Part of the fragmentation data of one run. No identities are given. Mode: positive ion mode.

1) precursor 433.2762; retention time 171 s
219.119 [100],
420.232 [75],
163.051 [55],
236.147 [37],
244.153 [23],
421.235 [23],
245.154 [14],
304.178 [14],
177.069 [14],
216.151 [13],
220.121 [11],
137.033 [11],
160.092 [11],
207.118 [9],
431.231 [9],
123.016 [9],
147.081 [8],
151.051 [8]

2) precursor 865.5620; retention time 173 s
865.562 [100],
464.256 [2],
471.207 [1],
622.031 [1],
644.010 [1],
857.947 [1],
465.259 [1],
518.349 [1]

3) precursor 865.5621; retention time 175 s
865.561 [100],
863.546 [4],
587.262 [2],
464.250 [2],
682.371 [2],
639.137 [2],
856.367 [2]

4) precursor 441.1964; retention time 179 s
91.021 [100],
226.103 [23],
209.077 [14],
216.047 [14],
92.023 [11],
179.049 [9],
128.042 [8],
236.111 [7],
218.102 [7],
291.117 [6],
366.121 [6],
381.174 [6],
266.137 [5],
441.194 [5],
137.036 [5],
269.104 [5],
151.050 [5],
227.091 [5]

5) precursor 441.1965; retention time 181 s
91.021 [100],
226.104 [18],
216.047 [15],
137.032 [12],
209.079 [10],
236.110 [9],
179.050 [9],
128.042 [6],
198.034 [6],
92.025 [6],
218.100 [5],
217.048 [5],
227.089 [5],
291.118 [5],
113.041 [5],
210.081 [4],
176.088 [4],
269.099 [4]

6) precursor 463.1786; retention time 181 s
463.180 [100],
299.050 [18],
162.895 [10],
223.047 [10],
406.121 [8],
225.029 [8],
298.895 [7],
214.901 [6],
272.073 [6],
378.215 [6],
281.039 [6],
340.402 [6],
327.158 [6]

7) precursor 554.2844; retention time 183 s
554.282 [100],
91.021 [67],
206.098 [63],
223.126 [50],
171.127 [49],
154.098 [44],
349.202 [31],
197.145 [29],
494.262 [27],
287.197 [25],
404.211 [22],
439.256 [20],
286.130 [15],
209.076 [14],
216.047 [14],
226.108 [14],
269.105 [14],
379.230 [14]

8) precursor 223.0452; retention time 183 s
208.993 [100],
207.013 [85],
190.980 [71],
209.990 [20],
84.926 [18],
208.017 [10],
191.982 [9],
192.978 [8],
162.947 [8],
189.000 [8],
210.993 [7],
169.007 [6],
196.955 [6],
180.958 [6],
116.943 [5],
160.977 [5],
102.941 [4],
145.955 [4]

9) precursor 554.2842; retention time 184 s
554.284 [100],
91.021 [99],
206.098 [91],
171.126 [62],
154.098 [54],
349.203 [48],
223.125 [39],
197.144 [36],
494.261 [31],
404.211 [26],
209.077 [18],
287.200 [17],
439.254 [17],
180.117 [17],
216.046 [16],
179.048 [15],
226.105 [14],
296.152 [13]

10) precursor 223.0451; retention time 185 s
190.980 [100],
208.992 [84],
207.012 [67],
84.925 [61],
209.992 [42],
191.982 [25],
180.963 [19],
160.978 [19],
176.959 [19],
162.949 [19],
189.001 [16],
97.935 [12],
171.013 [12],
208.013 [11],
214.972 [11],
136.928 [11],
73.012 [10],
194.974 [10]

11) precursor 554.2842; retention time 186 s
554.284 [100],
91.021 [95],
206.098 [70],
154.098 [63],
171.127 [50],
349.203 [38],
223.125 [37],
197.145 [35],
494.263 [26],
216.047 [25],
287.197 [24],
226.105 [19],
404.212 [17],
179.048 [16],
313.179 [14],
207.101 [12],
196.075 [11],
209.077 [11]

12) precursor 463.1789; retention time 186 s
463.179 [100],
406.119 [10],
299.050 [3],
272.074 [3],
225.025 [2],
300.052 [2],
330.912 [2],
148.989 [2],
240.034 [1],
128.927 [1],
243.099 [1]

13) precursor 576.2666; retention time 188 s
576.268 [100],
406.119 [15],
407.117 [8],
251.161 [6],
234.135 [5],
261.929 [4],
133.036 [4],
312.994 [4],
380.035 [4],
315.047 [4]

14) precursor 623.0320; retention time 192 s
623.032 [100],
540.004 [84],
477.985 [33],
558.015 [27],
393.962 [17],
475.989 [16],
455.981 [16],
413.970 [11],
415.967 [11],
541.005 [10],
331.944 [9],
351.949 [6],
289.929 [5],
457.979 [5],
353.946 [5],
290.915 [4]

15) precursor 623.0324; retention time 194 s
623.032 [100],
540.004 [85],
477.986 [31],
558.015 [28],
393.963 [20],
475.988 [18],
455.983 [18],
415.965 [13],
413.969 [12],
331.943 [10],
541.006 [10],
351.950 [6],
289.930 [6],
457.979 [6],
373.954 [4],
353.945 [4],
395.960 [4]

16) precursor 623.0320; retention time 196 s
623.031 [100],
540.003 [83],
477.985 [34],
558.015 [29],
393.963 [19],
475.989 [18],
455.982 [17],
413.970 [14],
415.967 [12],
331.943 [11],
541.007 [10],
351.951 [7],
457.980 [6],
289.931 [5],
373.956 [5],
353.943 [5],
290.913 [4],
478.984 [4]

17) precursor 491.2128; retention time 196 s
181.079 [100],
166.054 [22],
182.084 [15],
104.075 [8],
141.043 [7],
316.158 [7],
132.073 [6],
165.048 [6],
331.202 [5],
179.057 [4],
374.860 [4],
489.165 [4],
137.034 [4],
298.877 [3],
311.055 [3]

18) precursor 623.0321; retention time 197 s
623.032 [100],
540.004 [87],
477.985 [33],
558.016 [29],
475.990 [20],
393.963 [18],
455.981 [16],
413.971 [13],
331.943 [11],
541.007 [11],
415.965 [10],
351.950 [7],
289.931 [5],
457.978 [5],
395.959 [4],
353.945 [4]

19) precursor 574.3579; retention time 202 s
574.357 [100],
104.076 [39],
132.074 [16],
105.078 [3],
556.348 [2],
137.034 [2],
557.353 [2],
86.062 [1],
72.992 [1],
91.021 [1],
277.206 [1],
305.204 [1]

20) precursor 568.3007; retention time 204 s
568.299 [100],
91.021 [62],
220.115 [34],
206.096 [32],
363.219 [28],
168.116 [28],
418.229 [25],
216.046 [25],
154.100 [22],
508.279 [18],
185.143 [18],
211.162 [16],
223.128 [16],
197.144 [15],
209.078 [15],
237.144 [11],
494.262 [11],
287.199 [11]

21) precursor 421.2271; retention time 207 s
198.128 [100],
292.180 [26],
216.046 [20],
124.084 [17],
137.033 [17],
138.102 [16],
181.111 [12],
199.131 [11],
166.098 [11],
347.188 [10],
361.203 [10],
188.898 [9],
174.033 [8],
114.099 [8],
331.206 [8],
198.040 [8],
120.015 [8],
148.991 [7]

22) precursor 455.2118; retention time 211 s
91.021 [100],
142.060 [18],
209.076 [16],
250.125 [14],
232.116 [13],
124.047 [11],
216.042 [10],
226.104 [10],
227.092 [9],
395.190 [8],
92.025 [8],
179.047 [8],
137.033 [8],
145.076 [7],
455.209 [6],
306.102 [6],
305.135 [6],
269.102 [6]

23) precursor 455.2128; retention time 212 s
91.021 [100],
216.046 [13],
137.031 [11],
209.076 [11],
92.025 [11],
269.103 [10],
250.126 [10],
455.211 [10],
232.115 [9],
395.188 [9],
142.060 [8],
179.049 [8],
226.104 [8],
124.048 [7],
227.092 [7],
287.126 [5],
162.104 [5],
147.017 [5]

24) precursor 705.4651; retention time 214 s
705.464 [100],
696.459 [8],
519.334 [6],
696.958 [6],
510.326 [6],
510.831 [4],
519.837 [4],
697.462 [4],
687.956 [3],
687.455 [2],
541.848 [2],
644.012 [2],
541.345 [2],
511.331 [1],
520.344 [1],
512.327 [1],
542.343 [1],
512.829 [1]

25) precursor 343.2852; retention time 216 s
240.217 [100],
241.218 [24],
183.152 [14],
154.918 [6],
188.896 [6],
248.036 [5],
341.211 [5]

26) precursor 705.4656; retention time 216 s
705.466 [100],
644.011 [47],
510.831 [8],
113.066 [6],
703.323 [6],
519.337 [6],
679.441 [6],
510.328 [6],
530.125 [5],
512.307 [5],
409.256 [5],
644.999 [5],
519.830 [5],
91.020 [5],
121.073 [5],
472.307 [5],
474.912 [5],
468.299 [5]

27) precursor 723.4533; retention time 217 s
705.462 [100],
705.964 [53],
706.469 [36],
723.453 [26],
512.322 [24],
644.008 [21],
696.454 [18],
706.977 [13],
696.964 [13],
512.826 [12],
336.238 [11],
503.320 [11],
409.153 [8],
687.448 [7],
510.333 [6],
503.820 [5],
679.452 [4],
513.343 [4]

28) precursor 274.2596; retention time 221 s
274.260 [100],
256.250 [18],
88.043 [8],
257.250 [5],
230.228 [4],
106.054 [4],
136.949 [4],
102.061 [3],
152.921 [3],
176.918 [2],
212.218 [2],
84.926 [2],
154.976 [2],
183.047 [2],
230.936 [2]

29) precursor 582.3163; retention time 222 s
582.314 [100],
182.132 [72],
91.021 [56],
234.131 [49],
199.161 [47],
251.159 [43],
377.235 [41],
225.178 [25],
401.162 [24],
432.242 [19],
286.132 [16],
522.295 [15],
196.077 [14],
226.103 [14],
467.287 [11],
208.147 [10],
183.134 [10],
397.214 [10]

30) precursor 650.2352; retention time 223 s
226.105 [100],
136.048 [34],
91.021 [32],
209.077 [31],
227.107 [24],
286.130 [20],
269.101 [17],
648.325 [16],
179.047 [14],
196.076 [13],
137.031 [10],
336.242 [10],
512.176 [8],
540.179 [7],
137.054 [7],
277.064 [7],
210.080 [7],
197.078 [6]

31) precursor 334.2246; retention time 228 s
334.225 [100],
332.213 [20],
84.925 [12],
162.897 [9],
109.072 [7],
252.929 [6],
238.056 [5],
194.912 [5]

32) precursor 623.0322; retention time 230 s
623.032 [100],
540.004 [87],
477.985 [37],
558.014 [29],
475.989 [21],
393.964 [20],
455.982 [17],
415.967 [13],
413.971 [13],
541.008 [10],
331.943 [9],
457.980 [7],
351.951 [6],
289.930 [6],
395.958 [5],
353.946 [5],
269.923 [4],
329.948 [4]

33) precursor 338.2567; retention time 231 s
338.256 [100],
336.239 [36],
168.993 [5],
256.867 [5],
84.925 [5]

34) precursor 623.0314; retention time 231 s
623.032 [100],
540.004 [83],
477.985 [33],
558.014 [27],
393.962 [20],
475.988 [19],
455.983 [18],
413.971 [11],
415.966 [11],
331.943 [10],
541.006 [8],
351.951 [7],
457.979 [6],
289.930 [5],
269.922 [4],
478.983 [4]

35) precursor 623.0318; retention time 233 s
623.031 [100],
540.003 [83],
477.984 [34],
558.014 [25],
475.989 [20],
393.963 [18],
455.983 [17],
415.965 [13],
413.970 [12],
331.943 [10],
541.006 [9],
351.952 [6],
457.979 [5],
289.930 [5],
353.945 [5],
478.981 [5],
269.921 [4],
290.913 [4]

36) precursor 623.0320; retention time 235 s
623.031 [100],
540.003 [84],
477.985 [32],
558.016 [25],
393.962 [18],
475.989 [17],
455.982 [14],
413.971 [11],
541.007 [11],
415.966 [11],
331.943 [10],
351.951 [7],
289.930 [7],
457.977 [5],
290.912 [5],
333.939 [4],
269.924 [4],
291.927 [4]

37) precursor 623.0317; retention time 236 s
623.031 [100],
540.004 [84],
477.985 [34],
558.016 [26],
393.963 [20],
475.990 [17],
455.982 [17],
415.966 [13],
541.005 [11],
413.970 [11],
331.943 [10],
289.930 [7],
351.950 [6],
457.978 [6],
353.946 [5],
395.961 [4],
478.989 [4],
290.916 [4]

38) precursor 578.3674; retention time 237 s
578.370 [100],
104.075 [70],
560.356 [48],
132.075 [22],
561.360 [17],
576.358 [6],
105.078 [5],
562.359 [4],
133.079 [4],
178.082 [2],
86.062 [1],
252.132 [1]

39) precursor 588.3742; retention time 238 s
588.373 [100],
104.076 [39],
132.074 [11],
105.078 [3],
556.341 [3],
133.077 [2],
586.362 [1],
86.062 [1],
305.197 [1],
252.130 [1],
391.250 [1],
121.073 [1]

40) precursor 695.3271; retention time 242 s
695.327 [100],
533.270 [13],
535.287 [8],
357.146 [5],
356.138 [5],
534.276 [4],
357.650 [3],
536.285 [3],
276.115 [2],
275.107 [2],
347.085 [1],
365.096 [1],
156.012 [1],
612.302 [1],
194.077 [1],
241.176 [1],
421.124 [1],
127.012 [1]

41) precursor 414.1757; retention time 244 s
414.177 [100],
333.146 [83],
263.044 [73],
191.018 [58],
219.034 [25],
156.012 [14],
182.012 [14],
212.026 [14],
228.038 [14],
279.025 [14],
227.031 [13],
293.040 [11],
261.124 [10],
242.041 [10],
254.037 [10],
300.069 [10],
200.026 [9],
334.146 [9]

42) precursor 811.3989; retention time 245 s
811.397 [100],
414.664 [1],
415.179 [1],
414.184 [1],
263.050 [1],
284.994 [1],
149.019 [1],
649.336 [1],
333.156 [1],
809.353 [1],
809.411 [1],
177.066 [1],
90.945 [1],
570.912 [1],
171.124 [1],
299.046 [1],
509.145 [1],
364.233 [1]

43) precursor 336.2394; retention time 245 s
336.241 [100],
194.094 [48],
208.112 [12],
195.099 [5],
313.193 [3],
331.196 [3],
162.896 [3],
223.132 [3],
256.931 [2],
283.117 [2],
196.097 [2],
177.106 [2]

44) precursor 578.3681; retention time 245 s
578.368 [100],
104.076 [72],
560.353 [50],
132.073 [29],
561.364 [13],
576.353 [13],
133.077 [8],
105.081 [4],
386.209 [4],
72.991 [3],
252.133 [3],
307.152 [3],
178.086 [3],
290.193 [3],
272.926 [3],
476.137 [2],
467.155 [2],
440.251 [2]

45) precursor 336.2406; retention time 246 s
336.240 [100],
208.110 [16],
334.225 [14],
194.094 [10],
195.097 [8],
209.108 [4],
160.902 [4],
158.901 [4],
265.091 [4],
247.102 [4],
166.918 [3],
272.934 [3]

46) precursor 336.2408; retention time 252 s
336.240 [100],
180.079 [25],
334.224 [5],
181.080 [5],
162.894 [4],
262.924 [3],
250.923 [3],
265.112 [3],
194.094 [3],
258.083 [3],
157.074 [3],
208.111 [3],
178.864 [3],
148.984 [3],
181.062 [3],
324.167 [3],
183.099 [2]

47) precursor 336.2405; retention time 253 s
336.240 [100],
180.079 [23],
194.095 [20],
310.903 [3],
271.923 [3],
181.082 [3],
134.082 [3],
208.109 [3]

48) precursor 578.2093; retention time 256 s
478.154 [100],
479.156 [25],
256.042 [14],
104.076 [10],
245.076 [8],
480.164 [5],
560.355 [4],
578.214 [3],
461.127 [3],
561.359 [3],
273.069 [3]

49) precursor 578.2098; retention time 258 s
478.153 [100],
479.156 [26],
104.076 [18],
245.070 [8],
256.046 [7],
273.068 [5],
132.072 [5],
480.155 [4],
576.346 [4],
91.026 [4],
257.045 [3],
290.193 [3],
477.981 [3],
291.199 [3],
304.906 [2]

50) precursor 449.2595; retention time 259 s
226.162 [100],
216.046 [27],
320.210 [25],
152.118 [22],
142.133 [20],
227.166 [17],
179.048 [16],
260.187 [14],
104.076 [11],
137.033 [11],
375.219 [11],
194.133 [10],
198.035 [9],
209.146 [9],
389.236 [8],
449.258 [8],
357.208 [6],
321.213 [5]

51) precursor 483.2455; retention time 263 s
91.021 [100],
209.076 [25],
170.092 [24],
278.162 [19],
226.106 [16],
333.170 [16],
269.103 [15],
423.222 [13],
216.048 [13],
260.146 [13],
167.094 [12],
227.090 [12],
315.158 [12],
218.137 [10],
286.133 [10],
92.026 [9],
139.085 [9],
483.241 [8]

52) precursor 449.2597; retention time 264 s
226.162 [100],
216.047 [25],
320.211 [22],
142.133 [19],
152.118 [18],
227.166 [18],
179.048 [15],
260.186 [14],
137.033 [13],
449.260 [10],
375.218 [10],
194.133 [10],
389.236 [8],
209.145 [7],
198.035 [7],
116.041 [6],
357.208 [6],
321.214 [6]

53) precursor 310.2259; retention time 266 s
247.189 [100],
149.071 [42],
179.123 [20],
121.071 [17],
275.189 [14],
145.074 [13],
248.195 [13],
95.017 [12],
135.089 [11],
127.084 [11],
81.034 [11],
131.059 [10],
91.021 [10],
147.092 [9],
105.039 [8],
109.070 [8],
93.038 [8],
151.050 [8]

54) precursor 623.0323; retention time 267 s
623.031 [100],
540.003 [90],
477.986 [33],
558.015 [29],
475.989 [21],
393.964 [20],
455.982 [18],
413.969 [12],
415.966 [12],
541.005 [9],
331.944 [9],
351.949 [8],
289.930 [7],
457.979 [6],
290.913 [5],
478.983 [4],
329.946 [4],
395.960 [4]

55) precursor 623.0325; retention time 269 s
623.032 [100],
540.004 [91],
477.986 [37],
558.016 [29],
393.963 [22],
475.990 [21],
455.983 [17],
413.970 [12],
415.965 [11],
541.005 [10],
331.943 [10],
351.953 [8],
457.978 [7],
289.930 [6],
290.914 [5],
559.018 [5],
395.960 [4],
333.939 [4]

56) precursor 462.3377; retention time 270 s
462.338 [100],
104.076 [79],
132.074 [27],
178.085 [12],
105.079 [4],
86.061 [3],
252.129 [2],
133.079 [2],
179.089 [2]

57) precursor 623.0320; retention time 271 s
623.032 [100],
540.004 [77],
477.985 [30],
558.015 [24],
475.988 [17],
455.982 [15],
393.964 [14],
413.970 [9],
415.966 [9],
541.007 [9],
331.943 [8],
289.930 [6],
351.952 [5],
457.976 [5]

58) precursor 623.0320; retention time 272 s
623.032 [100],
540.003 [87],
477.985 [35],
558.015 [31],
393.962 [20],
455.983 [18],
475.989 [18],
413.970 [14],
415.966 [12],
541.006 [11],
331.943 [10],
351.949 [7],
289.931 [7],
457.979 [5],
269.921 [4],
287.934 [4],
373.955 [4],
353.946 [4]

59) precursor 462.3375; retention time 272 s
462.338 [100],
104.076 [88],
132.075 [24],
178.086 [12],
299.049 [7],
105.078 [6],
252.124 [3],
179.085 [3],
72.992 [2],
86.063 [2],
169.079 [2],
211.085 [2]

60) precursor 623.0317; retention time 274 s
623.032 [100],
540.004 [88],
477.985 [34],
558.014 [29],
475.989 [20],
393.963 [19],
455.982 [16],
415.965 [12],
413.970 [12],
331.944 [12],
351.951 [9],
541.008 [9],
457.981 [6],
287.933 [5],
395.960 [5],
289.930 [5],
269.923 [4],
478.985 [4]

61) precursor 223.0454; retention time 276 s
207.013 [100],
208.992 [94],
190.980 [34],
180.963 [15],
101.918 [15],
210.988 [14],
192.969 [11],
115.978 [11],
176.958 [11],
158.947 [10],
118.916 [8],
98.944 [8]

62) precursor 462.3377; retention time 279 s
462.338 [100],
104.076 [65],
132.074 [20],
105.079 [5],
133.078 [2],
86.063 [1]

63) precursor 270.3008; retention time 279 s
270.301 [100],
186.200 [31],
187.203 [5],
184.187 [3],
102.096 [2],
114.099 [1],
95.052 [1],
109.068 [1],
83.052 [1],
174.969 [1],
107.052 [1],
133.949 [1]

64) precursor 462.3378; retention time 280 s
462.338 [100],
104.076 [93],
132.075 [31],
105.079 [7],
86.062 [2],
133.079 [2]

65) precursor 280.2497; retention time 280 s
95.053 [100],
109.071 [54],
133.075 [39],
81.035 [38],
105.039 [37],
107.054 [31],
91.022 [30],
147.091 [28],
83.052 [23],
97.033 [22],
69.032 [21],
97.067 [21],
123.091 [19],
119.056 [17],
161.110 [17],
93.038 [16],
86.024 [14],
79.018 [14]

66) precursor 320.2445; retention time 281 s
320.245 [100],
95.052 [12],
143.059 [9],
120.059 [9],
105.039 [6],
190.107 [6],
131.058 [6],
245.053 [5]

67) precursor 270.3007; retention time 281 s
270.301 [100],
186.201 [38],
184.183 [6],
187.203 [3],
102.095 [2],
188.898 [2],
148.987 [1],
226.237 [1],
207.016 [1],
83.053 [1],
199.008 [1],
114.098 [1],
121.072 [1]

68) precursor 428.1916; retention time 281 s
428.194 [100],
347.162 [71],
347.663 [31],
263.046 [26],
191.016 [25],
219.036 [19],
227.036 [16],
228.041 [13],
275.132 [13],
279.023 [13],
242.039 [12],
300.065 [11],
293.047 [10],
266.129 [10],
206.907 [10],
348.161 [9],
182.011 [8],
156.012 [8]

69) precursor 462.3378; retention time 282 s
462.338 [100],
104.076 [87],
132.075 [22],
105.079 [5]

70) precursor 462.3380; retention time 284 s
462.337 [100],
104.076 [75],
240.181 [30],
132.074 [21],
226.163 [11],
216.047 [8],
389.237 [7],
156.149 [6],
334.224 [5],
133.079 [4],
403.252 [4],
105.078 [4],
137.033 [4],
260.191 [4],
166.135 [4],
91.020 [3],
198.034 [3],
86.063 [3]

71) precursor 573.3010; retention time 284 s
313.262 [100],
314.266 [23],
154.986 [20],
335.065 [4],
98.951 [4],
315.263 [4],
261.016 [3],
95.053 [2],
239.222 [2],
257.232 [2],
173.000 [2],
393.226 [2],
145.024 [2]

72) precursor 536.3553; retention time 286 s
536.356 [100],
104.076 [62],
132.074 [23],
105.079 [4],
320.248 [3],
72.992 [3],
133.080 [3],
262.903 [2],
355.059 [2],
321.249 [2],
252.132 [1]

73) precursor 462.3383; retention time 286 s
462.337 [100],
104.076 [68],
226.163 [41],
132.074 [29],
336.209 [20],
216.048 [18],
334.226 [15],
389.238 [13],
240.180 [13],
142.132 [11],
227.165 [10],
260.184 [8],
318.198 [8],
382.217 [7],
105.079 [7],
364.212 [6],
217.051 [6],
151.051 [6]

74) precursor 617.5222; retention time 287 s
320.244 [100],
540.005 [75],
477.985 [36],
558.016 [30],
475.987 [18],
393.962 [17],
455.982 [16],
321.249 [14],
413.972 [14],
415.967 [10],
331.943 [9],
289.933 [7],
351.953 [7],
457.980 [6],
333.938 [6],
287.938 [5],
353.945 [4],
395.962 [4]

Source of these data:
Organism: Cyanobacteria
Instrument: maXis
Run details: method: C18 reversed phase, ESI, maXis Q-TOF
Study: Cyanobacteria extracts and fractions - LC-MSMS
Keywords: Cyanobacteria
MassIVE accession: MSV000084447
